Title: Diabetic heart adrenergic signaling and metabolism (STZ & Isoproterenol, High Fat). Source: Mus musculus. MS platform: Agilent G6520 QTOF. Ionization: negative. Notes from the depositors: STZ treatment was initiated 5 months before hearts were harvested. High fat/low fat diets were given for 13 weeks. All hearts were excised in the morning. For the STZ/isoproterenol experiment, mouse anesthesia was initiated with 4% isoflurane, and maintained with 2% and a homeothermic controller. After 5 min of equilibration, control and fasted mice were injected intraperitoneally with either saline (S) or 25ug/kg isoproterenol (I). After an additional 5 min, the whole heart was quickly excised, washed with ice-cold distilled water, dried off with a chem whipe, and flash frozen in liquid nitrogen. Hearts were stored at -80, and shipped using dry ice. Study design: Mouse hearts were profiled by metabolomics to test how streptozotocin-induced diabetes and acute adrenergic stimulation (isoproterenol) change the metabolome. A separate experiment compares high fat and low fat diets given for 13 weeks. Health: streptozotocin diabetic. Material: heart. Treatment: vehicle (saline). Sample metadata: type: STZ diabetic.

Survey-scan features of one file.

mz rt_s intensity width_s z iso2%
913.525 192 1.4e3 10 - -
569.236 192 1.3e3 9 - -
277.131 192 1.2e3 7 - -
397.143 192 9.6e2 4 - -
445.350 193 1.4e3 17 - -
176.035 193 1.1e3 37 - -
383.126 194 3.5e3 11 - -
385.124 194 1.7e3 6 - -
492.323 194 1.4e3 24 - -
824.483 194 1.4e3 18 - -
592.341 194 1.3e3 44 - -
110.025 194 1.2e3 7 - -
847.589 194 1.0e3 88 - -
558.303 194 8.5e2 15 - -
602.285 195 8.5e2 7 - -
303.193 196 1.4e3 6 - -
836.509 196 1.2e3 27 1 -
197.019 196 8.2e2 16 - -
493.318 197 1.1e3 11 - -
792.506 198 3.4e3 7 - -
418.280 198 2.1e3 9 - -
369.109 199 4.5e3 10 1 34
494.313 199 1.1e3 5 - -
838.509 200 4.0e3 28 - -
263.108 200 3.3e3 9 - -
842.483 200 2.6e3 16 - -
588.408 200 1.9e3 14 1 -
812.478 200 1.1e3 13 1 -
447.315 200 1.1e3 8 - -
141.008 200 1.0e3 62 - -
318.991 200 9.8e2 9 - -
823.546 200 9.6e2 41 - -
246.141 200 8.8e2 8 - -
237.105 201 1.4e3 9 - -
269.040 201 1.4e3 10 - -
816.485 201 1.3e3 8 - -
848.530 201 1.2e3 18 - -
135.039 201 9.8e2 30 - -
898.513 201 8.3e2 19 1 -
912.532 202 2.4e3 15 - -
